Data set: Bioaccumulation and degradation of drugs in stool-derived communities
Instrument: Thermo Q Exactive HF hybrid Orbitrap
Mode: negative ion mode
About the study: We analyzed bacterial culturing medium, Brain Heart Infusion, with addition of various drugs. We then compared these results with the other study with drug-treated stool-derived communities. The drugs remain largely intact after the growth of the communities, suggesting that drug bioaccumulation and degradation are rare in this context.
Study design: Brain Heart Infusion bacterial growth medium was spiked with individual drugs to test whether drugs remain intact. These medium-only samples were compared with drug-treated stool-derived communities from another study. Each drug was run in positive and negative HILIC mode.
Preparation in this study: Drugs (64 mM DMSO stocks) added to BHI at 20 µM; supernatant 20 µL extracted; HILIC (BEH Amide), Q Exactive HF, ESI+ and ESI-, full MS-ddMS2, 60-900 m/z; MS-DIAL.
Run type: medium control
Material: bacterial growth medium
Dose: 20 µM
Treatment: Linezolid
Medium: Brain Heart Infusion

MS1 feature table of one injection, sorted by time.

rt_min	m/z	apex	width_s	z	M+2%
1.67	455.252	1.8e5	8	-	-
1.67	244.059	5.1e5	4	-	-
1.67	307.062	4.7e5	5	1	-
1.67	379.082	3.6e5	3	-	-
1.67	405.116	3.6e5	5	-	-
1.67	311.050	3.5e5	4	-	-
1.67	152.035	3.3e5	4	-	-
1.67	404.131	3.0e5	3	-	-
1.67	388.993	2.7e5	4	-	-
1.67	373.089	2.0e5	5	-	-
1.67	468.076	1.5e5	4	-	-
1.67	117.928	1.4e5	3	-	-
1.67	91.005	1.3e5	7	-	-
1.67	487.115	1.3e5	2	-	-
1.67	82.029	1.3e5	3	-	-
1.68	327.024	1.3e6	5	1	30
1.68	495.118	1.1e6	3	1	-
1.68	208.061	4.7e5	7	-	-
1.68	452.131	4.6e5	4	-	-
1.68	494.122	2.9e5	3	-	-
1.68	459.175	2.7e5	3	-	-
1.68	570.242	2.6e5	4	-	-
1.68	534.294	2.2e5	6	-	-
1.68	391.136	2.1e5	4	-	-
1.68	504.184	2.0e5	3	-	-
1.68	413.183	2.0e5	6	-	-
1.68	371.071	1.9e5	3	-	-
1.68	232.028	1.5e5	3	-	-
1.68	264.063	1.3e5	2	-	-
1.69	342.987	1.0e6	4	1	-
1.69	333.094	7.9e5	4	1	-
1.69	60.766	7.0e5	4	-	-
1.69	200.056	6.2e5	4	-	-
1.69	60.765	5.7e5	4	-	-
1.69	72.268	4.6e5	4	-	-
1.69	72.266	4.4e5	4	-	-
1.69	118.040	3.9e5	5	-	-
1.69	92.024	3.7e5	4	-	-
1.69	141.019	2.9e5	3	-	-
1.69	381.061	2.7e5	5	-	-
